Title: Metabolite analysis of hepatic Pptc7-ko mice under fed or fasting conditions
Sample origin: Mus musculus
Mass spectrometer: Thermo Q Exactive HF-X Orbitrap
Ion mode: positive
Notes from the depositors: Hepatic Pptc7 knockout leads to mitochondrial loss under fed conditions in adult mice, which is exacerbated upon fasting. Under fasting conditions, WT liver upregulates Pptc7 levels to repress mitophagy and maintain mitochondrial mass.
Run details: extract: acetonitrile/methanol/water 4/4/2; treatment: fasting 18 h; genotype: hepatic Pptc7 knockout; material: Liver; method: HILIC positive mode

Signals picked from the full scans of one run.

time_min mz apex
0.03 136.062 1.0e7
0.03 685.436 3.6e6
0.25 124.087 4.6e6
0.31 107.967 3.6e6
0.32 114.067 6.0e6
0.38 104.993 4.1e6
0.44 663.454 2.6e7
0.45 105.043 1.1e7
0.45 698.499 5.4e6
0.45 682.540 5.1e6
0.46 670.468 1.2e7
0.46 653.441 8.2e6
0.46 637.305 7.0e6
0.46 337.273 4.4e6
0.47 367.151 2.7e7
0.47 232.119 1.7e7
0.47 216.142 1.6e7
0.47 531.274 7.9e6
0.47 451.195 7.2e6
0.47 248.114 6.5e6
0.47 224.056 4.6e6
0.47 445.202 4.3e6
0.48 297.196 2.3e7
0.48 435.218 1.0e7
0.48 392.254 8.9e6
0.48 321.171 5.4e6
0.48 410.220 3.5e6
0.49 393.286 2.0e9
0.49 751.511 2.6e8
0.49 768.538 2.2e8
0.49 239.118 2.5e7
0.49 421.317 2.4e7
0.49 407.301 2.3e7
0.49 434.312 1.7e7
0.49 376.732 1.2e7
0.49 489.318 1.1e7
0.49 375.781 8.8e6
0.49 393.791 4.9e6
0.49 463.327 4.4e6
0.49 392.775 3.7e6
0.49 376.259 4.3e9
0.49 398.241 6.1e8
0.49 773.493 3.3e8
0.49 414.215 2.0e8
0.49 338.341 1.3e8
0.49 789.467 3.3e7
0.49 485.289 2.0e7
0.49 502.316 1.0e7
0.49 378.052 7.4e6
0.49 374.479 7.3e6
0.49 122.097 6.6e6
0.49 291.193 6.0e6
0.49 507.272 5.4e6
0.49 449.348 4.2e6
0.50 352.321 3.9e7
0.50 354.336 1.7e7
0.50 283.057 6.6e6
0.51 336.326 2.2e7
0.51 91.055 1.4e7
0.51 291.216 1.2e7
0.51 385.292 6.8e6
0.51 617.406 6.7e6
0.51 313.198 6.5e6
0.51 350.305 5.6e6
0.51 210.128 4.1e6
0.51 408.368 3.3e6
0.52 242.154 3.6e8
0.52 107.086 1.8e7
0.52 452.395 8.3e6
0.52 380.336 7.7e6
0.52 363.310 7.1e6
0.52 457.349 6.4e6
0.52 491.457 6.3e6
0.52 370.332 4.4e6
0.52 236.118 3.3e6
0.53 415.211 1.9e9
0.53 432.238 5.8e8
0.53 119.086 2.6e8
0.53 437.193 1.7e8
0.53 281.138 1.0e8
0.53 135.080 9.2e7
0.53 846.442 6.9e7
0.53 531.274 5.8e7
0.53 556.306 3.0e7
0.53 424.363 2.9e7
0.53 397.201 2.0e7
0.53 429.318 1.8e7
0.53 295.118 1.7e7
0.53 812.445 1.2e7
0.53 133.065 9.5e6
0.53 407.337 7.4e6
0.53 132.081 7.0e6
0.53 118.065 6.8e6
0.53 263.128 6.3e6
0.53 415.760 5.5e6
0.53 105.070 5.0e6
0.53 176.107 4.5e6
0.53 104.062 4.0e6
0.53 413.195 3.8e6
0.53 147.065 3.6e6
0.54 453.167 1.1e8
0.54 212.020 7.3e7
0.54 130.065 1.9e7
0.54 851.398 1.6e7
0.54 387.180 1.2e7
0.54 496.421 9.7e6
0.54 258.206 5.8e6
0.54 501.376 4.7e6
0.54 473.264 4.6e6
0.54 867.371 4.5e6
0.54 548.301 4.2e6
0.54 446.253 4.0e6
0.54 482.404 3.6e6
0.54 476.264 3.3e6
0.54 207.159 2.2e8
0.54 224.186 7.2e7
0.54 468.389 4.3e7
0.54 229.141 4.2e7
0.54 151.097 2.1e7
0.54 473.345 1.6e7
0.54 245.115 9.8e6
0.54 133.086 8.7e6
0.54 89.060 7.0e6
0.54 130.086 5.8e6
0.54 404.207 5.1e6
0.54 460.269 3.8e6
0.55 251.185 5.6e7
0.55 228.196 5.2e7
0.55 268.212 2.5e7
0.55 387.193 1.5e7
0.55 273.167 1.4e7
0.55 384.295 1.2e7
0.55 138.091 1.1e7
0.55 540.447 8.5e6
0.55 442.338 6.6e6
0.56 512.416 2.7e7
0.56 309.227 1.9e7
0.56 244.227 4.5e6
0.56 193.159 3.3e6
0.57 216.196 5.8e7
0.57 385.273 2.1e7
0.57 437.374 2.0e7
0.57 556.442 1.7e7
0.57 230.211 1.2e7
0.57 506.275 7.6e6
0.57 584.473 4.8e6
0.57 489.248 4.6e6
0.58 226.180 2.8e7
0.58 244.191 2.2e7
0.58 337.273 1.7e7
0.58 114.092 1.6e7
0.58 496.271 1.5e7
0.58 464.283 1.4e7
0.58 198.185 1.1e7
0.58 339.289 1.1e7
0.58 246.152 9.4e6
0.58 214.180 8.6e6
0.58 836.543 5.2e6
0.58 181.159 4.3e6
0.58 482.294 4.3e6
0.59 480.278 5.1e7
0.59 764.522 4.8e7
0.59 533.326 3.5e7
0.59 462.267 2.8e7
0.59 498.288 2.3e7
0.59 790.537 1.6e7
0.59 514.283 1.5e7
0.59 516.299 1.5e7
0.59 792.552 1.3e7
0.59 768.554 1.3e7
0.59 531.310 1.3e7
0.59 740.522 1.3e7
0.59 272.258 1.1e7
0.59 359.236 5.0e6
0.59 500.305 4.4e6
0.59 623.503 3.6e6
0.60 331.205 7.5e7
0.60 239.149 8.0e6
0.60 716.522 5.1e6
0.60 742.537 5.0e6
0.60 317.189 4.4e6
0.61 538.281 9.6e6
0.62 453.167 1.4e7
0.62 261.131 8.1e6
0.62 438.197 7.7e6
0.62 773.493 6.3e6
0.62 473.265 4.8e6
0.62 304.300 4.0e6
0.62 762.506 3.3e6
0.63 832.584 5.4e6
0.63 290.269 3.5e6
0.65 437.193 2.8e7
0.65 353.187 5.3e6
0.66 806.569 1.9e7
0.66 786.504 7.8e6
0.66 782.569 6.5e6
0.67 104.993 7.4e6
0.68 537.260 1.9e7
0.68 105.043 8.5e6
0.69 460.269 4.5e6
0.73 298.097 9.2e6
0.73 538.262 5.8e6
0.76 146.118 4.9e6
0.79 104.993 4.1e6
0.81 685.435 3.8e6
0.83 245.186 7.4e6
0.85 217.105 2.7e7
0.85 195.123 1.5e7
0.85 316.212 9.8e6
0.88 173.078 7.9e6
0.89 123.056 9.0e8
0.89 239.149 1.5e7
0.89 261.131 1.4e7
0.89 164.082 9.6e6
0.89 256.175 4.4e6
0.90 785.501 9.7e6
0.90 124.053 6.8e6
0.93 83.061 3.7e6
0.95 79.022 4.1e6
0.96 91.055 6.6e7
0.96 181.101 1.1e7
0.96 106.065 9.0e6
0.96 200.134 8.7e6
0.97 132.081 1.3e7
0.99 198.128 8.0e8
0.99 573.380 2.9e7
0.99 860.574 2.2e7
0.99 612.332 1.1e7
1.04 226.180 6.7e6
1.04 244.191 5.2e6
1.09 298.097 3.0e7
1.09 153.066 1.6e7
1.12 156.138 5.8e6
1.16 104.993 4.5e6
1.16 124.087 4.0e6
1.17 250.093 5.0e7
1.18 296.099 4.3e6
1.21 912.540 3.3e6
1.41 316.321 1.9e7
1.49 288.290 5.2e7
1.49 111.056 4.1e6
1.56 464.283 5.7e6
1.90 83.061 5.1e6
1.91 124.087 5.1e6
1.92 480.278 4.7e6
1.93 134.081 1.7e7
1.94 174.149 6.9e6
1.95 192.160 2.0e8
1.98 147.076 3.9e6
2.00 476.301 8.2e6
2.05 136.062 5.5e7
2.07 798.508 4.8e6
2.13 243.183 1.4e7
2.24 330.336 4.3e6
2.26 685.436 4.0e6
2.30 316.321 4.5e6
2.31 102.067 9.8e6
2.38 302.305 1.1e7
2.46 268.104 2.2e8
2.46 930.550 7.2e6
2.55 274.274 6.3e7
2.65 318.300 3.7e6
2.81 246.243 1.5e7
2.81 514.284 4.8e6
2.87 330.337 4.5e6
2.88 163.123 2.4e7
2.88 536.266 4.2e6
2.94 316.321 5.4e6
3.02 302.305 1.6e7
3.07 288.290 2.1e7
3.10 212.118 1.4e7
3.14 137.046 1.5e8
3.15 274.274 1.3e8
3.15 175.002 3.7e6
3.17 159.028 2.0e7
3.18 138.049 8.4e6
3.20 275.277 2.2e7
3.23 192.159 3.4e7
3.33 318.300 6.0e6
3.41 246.243 5.1e7
3.54 776.512 7.7e6
3.55 114.067 7.6e7
3.69 240.149 4.3e6
3.76 218.211 5.3e7
3.76 480.278 6.8e6
3.76 538.281 4.1e6
3.91 213.116 3.4e6
3.92 212.118 2.9e8
3.93 874.564 9.2e6
4.15 230.248 3.6e6
4.33 331.205 1.1e7
4.61 130.159 5.6e7
5.29 230.248 1.4e7
5.61 202.216 3.5e6
5.73 112.051 5.6e6
5.78 218.211 4.7e6
5.93 533.325 4.0e6
5.93 462.267 3.5e6
6.28 663.454 2.9e7
6.28 790.538 1.5e7
6.30 288.253 4.0e6
6.36 124.087 5.1e6
6.43 792.553 1.0e7
6.43 791.541 7.0e6
6.49 202.180 2.9e7
6.53 768.553 1.9e7
6.53 766.535 1.4e7
6.56 104.993 3.6e6
6.57 318.300 1.1e7
6.57 218.139 5.4e6
6.59 764.522 6.1e7
6.59 786.504 7.9e6
6.59 762.506 4.5e6
6.68 740.522 2.0e7
6.75 104.993 4.8e6
6.79 742.538 1.2e7
6.81 290.269 4.0e6
6.82 744.553 8.1e6
6.84 304.300 4.0e6
6.85 738.505 4.1e6
6.86 716.522 2.1e7
6.86 432.274 3.4e6
6.91 138.128 6.3e6
6.95 302.196 6.4e6
6.97 291.070 9.4e6
7.00 137.046 3.7e7
7.00 269.088 1.0e7
7.00 262.238 3.9e6
7.02 887.563 3.6e6
7.03 627.534 2.0e7
7.06 806.569 3.7e8
7.06 810.600 9.2e7
7.06 834.599 6.9e7
7.06 832.584 5.6e7
7.06 828.551 2.2e7
7.06 830.567 1.4e7
7.06 820.584 4.6e6
7.06 854.567 4.0e6
7.06 844.526 3.4e6
7.07 804.552 2.8e7
7.07 856.581 4.3e6
7.11 796.583 5.0e6
7.13 782.569 3.5e8
7.13 813.615 4.8e6
7.14 780.552 5.7e7
7.14 778.537 5.6e6
7.14 184.073 3.5e6
7.15 786.600 1.1e8
7.15 754.538 4.3e6
7.16 756.554 6.8e7
7.16 772.584 8.1e6
7.16 770.569 3.9e6
7.17 758.569 7.8e8
7.18 746.568 3.4e6
7.19 781.555 2.7e7
7.19 732.554 2.2e7
7.19 730.538 8.8e6
7.19 744.554 7.4e6
7.19 796.525 6.6e6
7.20 734.569 2.5e7
7.23 663.454 8.1e6
7.26 118.123 7.7e6
7.26 247.166 5.9e6
7.26 83.061 4.0e6
7.27 88.076 2.3e7
7.27 750.522 5.0e6
7.28 448.342 7.4e6
7.28 446.326 4.5e6
7.31 426.358 7.0e7
7.33 424.342 5.0e7
7.34 854.567 8.2e6
7.35 856.581 7.9e6
7.36 834.599 8.1e7
7.36 832.584 6.8e7
7.37 810.599 1.1e8
7.37 830.567 2.3e7
7.37 820.584 6.3e6
7.37 844.525 5.9e6
7.38 806.569 5.5e8
7.38 828.551 3.9e7
7.38 796.583 5.9e6
7.40 782.569 4.2e8
7.40 804.552 3.9e7
7.40 820.523 4.4e6
7.40 792.554 3.3e6
7.41 778.536 5.0e6
7.42 786.599 1.2e8
7.42 754.538 4.0e6
7.43 756.553 6.9e7
7.43 772.584 7.2e6
7.43 770.568 4.1e6
7.45 758.569 8.5e8
7.46 780.551 7.7e7
7.46 732.553 2.7e7
7.46 730.538 1.1e7
7.46 796.524 1.0e7
7.46 744.554 1.0e7
7.46 746.567 3.5e6
7.47 734.569 2.1e7
7.48 181.028 2.4e7
